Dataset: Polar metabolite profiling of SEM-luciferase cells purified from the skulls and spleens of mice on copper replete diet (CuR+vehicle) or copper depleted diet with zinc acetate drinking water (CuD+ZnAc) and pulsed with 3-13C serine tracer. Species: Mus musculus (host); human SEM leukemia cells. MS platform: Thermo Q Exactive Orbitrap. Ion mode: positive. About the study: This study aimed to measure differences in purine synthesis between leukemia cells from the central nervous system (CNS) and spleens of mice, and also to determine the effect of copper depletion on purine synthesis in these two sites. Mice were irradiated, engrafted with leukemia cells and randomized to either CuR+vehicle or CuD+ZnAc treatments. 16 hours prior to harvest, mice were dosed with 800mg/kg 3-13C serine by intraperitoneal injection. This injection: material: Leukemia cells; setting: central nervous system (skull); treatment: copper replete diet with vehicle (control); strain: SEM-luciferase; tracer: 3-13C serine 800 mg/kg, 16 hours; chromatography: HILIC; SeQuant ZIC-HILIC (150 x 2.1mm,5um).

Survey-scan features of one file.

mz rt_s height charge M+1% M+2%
182.164 487 3.3e5 - - -
217.062 487 2.9e5 - - -
522.086 488 1.5e6 - - -
124.058 488 1.4e6 - - -
590.078 488 1.2e6 - - -
833.115 488 1.1e6 1 49 -
130.043 488 1.1e6 - - -
958.133 488 7.4e5 - - -
163.977 488 6.2e5 - - -
523.070 488 6.1e5 - - -
133.059 488 4.7e5 - - -
73.900 488 3.6e5 - - -
304.150 488 2.3e5 - - -
848.099 489 1.2e6 - - -
521.051 489 9.5e5 - - -
457.550 489 5.3e5 - - -
80.964 489 4.4e5 - - -
306.252 489 3.1e5 - - -
214.178 489 3.0e5 - - -
384.130 489 2.6e5 - - -
288.109 489 2.6e5 - - -
656.054 491 1.1e6 1 27 -
147.123 491 9.1e5 - - -
351.041 491 8.8e5 - - -
895.599 491 6.4e5 2 127 -
130.089 491 6.0e5 - - -
173.091 491 5.4e5 - - -
560.044 491 5.3e5 - - -
73.901 491 5.1e5 - - -
531.040 491 4.9e5 - - -
185.058 491 4.9e5 - - -
542.034 491 4.8e5 - - -
927.097 491 4.2e5 - - -
768.089 492 1.5e6 1 47 -
944.128 492 1.3e6 - - -
538.986 492 1.3e6 - - -
332.548 492 1.1e6 - - -
648.028 492 1.0e6 - - -
525.009 492 9.6e5 - - -
759.576 492 8.8e5 2 46 -
957.610 492 8.7e5 1 86 -
635.558 492 8.6e5 - - -
813.571 492 7.9e5 2 49 -
643.072 492 6.4e5 - - -
834.088 492 6.3e5 - - -
232.077 492 6.0e5 - - -
689.055 492 5.9e5 - - -
132.101 492 5.9e5 - - -
572.051 492 5.4e5 - - -
268.077 492 5.3e5 - - -
168.157 492 5.1e5 - - -
771.990 492 4.4e5 - - -
83.453 492 4.0e5 - - -
83.454 492 3.9e5 - - -
476.040 492 3.3e5 - - -
297.073 492 2.3e5 - - -
697.067 493 1.4e6 2 68 -
130.053 493 1.3e6 - - -
634.559 493 1.2e6 - - -
393.058 493 1.2e6 - - -
637.036 493 1.0e6 2 46 -
699.544 493 8.0e5 - - -
819.108 493 7.8e5 - - -
822.084 493 5.9e5 - - -
149.082 493 5.8e5 - - -
414.003 493 5.2e5 - - -
413.984 493 4.8e5 - - -
575.528 493 4.3e5 - - -
110.007 493 3.4e5 - - -
191.102 493 3.4e5 - - -
126.028 494 1.6e6 - - -
125.984 494 1.3e6 - - -
126.013 494 1.1e6 - - -
524.016 494 9.3e5 - - -
563.539 494 9.1e5 - - -
130.056 494 8.2e5 - - -
252.029 494 7.8e5 - - -
574.530 494 6.9e5 - - -
700.544 494 5.9e5 - - -
521.551 494 5.3e5 - - -
768.591 494 4.7e5 - - -
625.048 494 3.3e5 - - -
450.028 494 2.7e5 - - -
689.553 495 1.0e6 - - -
125.982 495 8.4e5 - - -
150.058 495 3.1e5 - - -
366.120 495 2.6e5 - - -
427.043 496 1.0e6 - - -
333.051 497 1.2e6 - - -
147.027 497 9.8e5 - - -
169.043 497 6.4e5 - - -
126.040 497 4.3e5 - - -
211.069 497 4.1e5 - - -
126.036 497 2.8e5 - - -
104.099 497 2.7e5 - - -
190.118 499 1.3e6 - - -
220.078 499 1.1e6 - - -
129.018 499 8.1e5 - - -
424.562 499 7.3e5 - - -
677.064 499 6.9e5 - - -
147.087 499 6.6e5 - - -
487.062 499 6.5e5 - - -
189.030 499 4.4e5 - - -
612.073 499 4.3e5 - - -
80.049 499 1.8e5 - - -
449.024 500 1.6e6 - - -
126.058 500 8.8e5 - - -
126.031 500 6.5e5 - - -
301.102 500 6.0e5 - - -
126.010 500 5.4e5 - - -
549.565 500 5.2e5 - - -
147.063 500 4.4e5 - - -
131.162 500 4.0e5 - - -
336.997 500 3.4e5 - - -
428.011 500 3.0e5 - - -
380.148 500 2.8e5 - - -
526.397 500 2.2e5 - - -
147.030 501 6.0e5 - - -
389.158 501 4.3e5 - - -
337.080 501 3.5e5 - - -
101.016 501 3.1e5 - - -
104.103 502 1.3e6 - - -
229.114 502 7.8e5 - - -
178.042 502 7.8e5 - - -
723.115 502 6.2e5 - - -
521.960 502 4.9e5 - - -
324.022 502 4.2e5 - - -
444.069 502 4.2e5 - - -
147.095 502 3.8e5 - - -
598.100 502 3.8e5 - - -
125.075 502 3.0e5 - - -
270.046 503 8.1e5 - - -
253.034 503 5.4e5 - - -
149.999 503 5.0e5 - - -
249.102 503 4.0e5 - - -
130.010 503 3.3e5 - - -
276.062 503 3.1e5 - - -
333.234 503 2.5e5 - - -
245.060 503 2.2e5 - - -
115.050 503 2.0e5 - - -
159.076 504 1.5e6 - - -
344.050 504 1.0e6 - - -
333.093 504 9.7e5 - - -
189.086 504 5.8e5 - - -
204.085 504 4.4e5 - - -
362.060 504 3.5e5 - - -
101.016 504 3.5e5 - - -
173.020 504 2.7e5 - - -
298.085 504 2.5e5 - - -
663.419 504 2.3e5 - - -
70.065 504 2.2e5 - - -
198.052 505 1.2e6 - - -
323.131 505 1.1e6 - - -
95.012 505 7.7e5 - - -
104.112 505 7.2e5 - - -
113.023 505 4.0e5 - - -
210.059 505 2.5e5 - - -
178.122 505 2.5e5 - - -
98.096 505 2.2e5 - - -
344.211 505 1.6e5 - - -
361.166 507 1.6e6 1 23 -
74.060 507 1.5e6 - - -
147.071 507 1.4e6 - - -
199.020 507 5.7e5 - - -
354.113 507 4.7e5 - - -
233.072 507 4.6e5 - - -
680.446 507 4.6e5 - - -
157.060 507 4.1e5 - - -
210.078 507 3.9e5 - - -
361.155 507 3.7e5 - - -
696.109 507 3.7e5 - - -
174.039 507 3.5e5 - - -
365.087 507 3.5e5 - - -
486.042 507 2.9e5 - - -
154.049 507 2.8e5 - - -
378.064 508 1.3e6 - - -
190.070 508 8.3e5 - - -
316.046 508 6.4e5 - - -
360.044 508 5.6e5 - - -
347.055 508 3.0e5 - - -
297.096 508 2.7e5 - - -
136.021 508 2.4e5 - - -
239.134 508 2.0e5 - - -
177.086 509 1.6e6 - - -
224.055 509 7.7e5 - - -
86.060 509 6.9e5 - - -
74.023 509 5.9e5 - - -
342.087 509 5.4e5 - - -
235.629 509 4.3e5 - - -
377.068 509 4.1e5 - - -
198.075 509 3.4e5 - - -
244.159 509 3.2e5 - - -
339.329 509 3.2e5 - - -
308.086 510 1.2e6 - - -
471.005 510 1.1e6 - - -
284.070 510 8.5e5 - - -
348.073 510 8.4e5 - - -
250.086 510 5.7e5 - - -
412.019 510 5.3e5 - - -
383.020 510 5.1e5 - - -
522.019 510 3.9e5 - - -
461.057 510 3.8e5 - - -
263.079 510 3.5e5 - - -
664.427 510 3.1e5 - - -
274.095 510 3.0e5 - - -
258.068 510 2.4e5 - - -
159.028 510 2.3e5 - - -
128.070 510 2.1e5 - - -
104.110 511 1.3e6 - - -
168.043 511 9.1e5 - - -
393.083 511 8.5e5 - - -
155.042 511 8.1e5 - - -
360.133 511 5.8e5 - - -
191.065 511 5.7e5 - - -
204.132 511 4.5e5 - - -
112.050 511 2.9e5 - - -
159.112 511 2.9e5 - - -
214.069 511 2.4e5 - - -
438.353 511 2.3e5 - - -
95.060 511 2.1e5 - - -
105.113 512 5.2e5 - - -
480.054 512 3.1e5 - - -
272.164 512 3.0e5 - - -
565.063 513 5.9e5 - - -
289.002 513 2.8e5 - - -
425.021 515 7.9e5 - - -
523.071 515 7.7e5 - - -
508.077 515 7.4e5 - - -
463.072 515 6.0e5 - - -
371.023 515 4.4e5 - - -
130.045 516 1.7e6 - - -
473.132 516 9.1e5 - - -
172.059 516 9.0e5 - - -
478.012 516 7.8e5 - - -
130.056 516 7.6e5 - - -
581.040 516 6.8e5 - - -
529.025 516 6.7e5 - - -
462.037 516 6.7e5 - - -
266.116 516 5.5e5 - - -
539.004 516 3.4e5 - - -
493.044 517 1.6e6 - - -
372.052 517 1.5e6 - - -
353.010 517 9.5e5 - - -
486.116 517 6.7e5 - - -
513.048 517 5.1e5 - - -
661.048 518 1.5e6 - - -
603.078 518 9.1e5 - - -
136.063 518 7.0e5 - - -
625.115 518 6.0e5 - - -
482.062 518 5.5e5 - - -
145.169 518 4.2e5 - - -
228.087 519 1.0e6 - - -
353.091 519 9.3e5 - - -
151.067 519 9.2e5 - - -
98.983 520 1.5e6 - - -
828.138 520 1.3e6 - - -
500.050 520 1.2e6 - - -
536.058 520 1.1e6 - - -
86.096 520 7.4e5 - - -
192.023 520 6.0e5 - - -
846.161 520 5.9e5 - - -
91.714 520 5.2e5 - - -
210.078 520 5.1e5 - - -
137.045 520 4.6e5 - - -
150.066 521 1.5e6 - - -
332.034 521 1.4e6 - - -
85.028 521 1.3e6 - - -
118.061 521 1.0e6 - - -
349.001 521 9.6e5 - - -
830.181 521 8.4e5 - - -
529.053 521 6.3e5 - - -
150.075 521 5.4e5 - - -
156.041 523 1.6e6 - - -
629.093 523 1.4e6 1 51 55
484.073 523 1.2e6 - - -
812.162 523 9.8e5 1 79 -
295.102 523 7.9e5 - - -
213.096 523 5.5e5 - - -
309.076 523 5.3e5 - - -
533.347 523 3.5e5 - - -
713.154 524 1.3e6 1 43 -
317.069 524 7.7e5 - - -
110.057 524 6.9e5 - - -
130.089 524 5.9e5 - - -
80.049 524 5.3e5 - - -
117.065 524 4.2e5 - - -
389.102 525 1.5e6 - - -
384.095 525 8.3e5 - - -
91.713 525 5.9e5 - - -
131.162 525 5.2e5 - - -
71.072 525 4.8e5 - - -
339.092 526 1.3e6 - - -
166.026 526 7.9e5 - - -
548.107 527 1.4e6 - - -
538.100 527 1.2e6 - - -
88.112 527 1.1e6 - - -
86.096 527 8.7e5 - - -
395.139 527 7.2e5 - - -
421.088 528 1.4e6 - - -
270.046 528 4.2e5 - - -
819.097 529 1.3e6 - - -
490.133 529 1.2e6 - - -
74.023 529 6.7e5 - - -
280.093 529 4.6e5 - - -
582.176 529 3.9e5 - - -
184.088 531 1.4e6 - - -
420.034 531 4.1e5 - - -
164.091 531 4.0e5 - - -
80.973 531 3.3e5 - - -
106.112 531 2.2e5 - - -
100.112 532 1.5e6 - - -
391.139 532 9.1e5 - - -
903.163 532 6.2e5 - - -
403.008 532 6.0e5 - - -
363.170 532 5.1e5 - - -
120.101 532 4.5e5 - - -
381.132 532 4.3e5 - - -
584.110 532 2.8e5 - - -
139.055 533 1.2e6 - - -
345.089 533 1.1e6 - - -
871.172 533 8.1e5 - - -
130.097 533 7.6e5 - - -
359.152 533 7.5e5 - - -
111.055 533 5.1e5 - - -
835.075 533 5.1e5 - - -
167.047 533 4.0e5 - - -
742.072 533 3.8e5 - - -
160.073 534 1.5e6 - - -
351.182 534 1.4e6 - - -
74.023 534 1.2e6 - - -
141.065 534 1.1e6 - - -
158.092 534 7.5e5 - - -
271.096 534 6.9e5 - - -
300.092 534 5.1e5 - - -
508.149 534 4.8e5 - - -
158.080 534 4.3e5 - - -
157.060 534 4.2e5 - - -
491.135 534 4.1e5 - - -
493.031 534 4.0e5 - - -
76.458 535 8.4e5 - - -
820.100 535 8.1e5 1 76 -
76.457 535 7.5e5 - - -
142.049 535 5.1e5 - - -
214.057 535 4.7e5 - - -
132.101 535 4.3e5 - - -
76.570 535 2.5e5 - - -
401.117 536 1.3e6 - - -
347.001 536 1.2e6 - - -
529.013 536 1.2e6 - - -
133.097 536 1.1e6 - - -
234.151 536 7.5e5 - - -
806.093 536 7.2e5 - - -
307.067 536 5.1e5 - - -
180.086 536 3.5e5 - - -
542.991 537 1.4e6 1 31 -
176.096 537 1.2e6 - - -
272.992 537 7.8e5 - - -
176.113 537 6.9e5 - - -
176.165 537 5.2e5 - - -
405.175 537 4.3e5 - - -
318.163 537 4.3e5 - - -
532.350 539 5.6e5 - - -
505.346 539 5.3e5 - - -
850.042 539 4.4e5 - - -
324.031 539 3.5e5 - - -
716.123 539 3.3e5 - - -
126.266 540 6.0e5 - - -
530.018 540 5.4e5 - - -
437.067 540 5.3e5 - - -
184.103 540 3.4e5 - - -
161.083 540 3.4e5 - - -
862.044 541 1.5e6 - - -
419.059 541 1.3e6 1 22 -
269.092 541 1.3e6 - - -
376.007 541 1.3e6 - - -
532.070 541 7.1e5 - - -
563.088 541 7.1e5 - - -
454.093 541 7.0e5 - - -
677.050 541 6.5e5 - - -
576.376 541 5.9e5 - - -
541.042 541 4.7e5 - - -
128.070 541 4.5e5 - - -
560.044 541 4.3e5 - - -
120.080 541 4.0e5 - - -
86.060 541 3.7e5 - - -
184.046 541 3.6e5 - - -
98.096 541 3.2e5 - - -
530.073 542 1.1e6 - - -
340.972 542 5.7e5 - - -
285.085 542 4.5e5 - - -
504.741 542 4.3e5 - - -
177.032 542 4.2e5 - - -
244.159 542 3.9e5 - - -
854.048 542 3.9e5 - - -
479.996 542 3.8e5 - - -
129.065 542 3.3e5 - - -
504.031 543 7.1e5 - - -
504.733 543 4.6e5 - - -
534.068 543 4.4e5 - - -
356.070 543 3.8e5 - - -
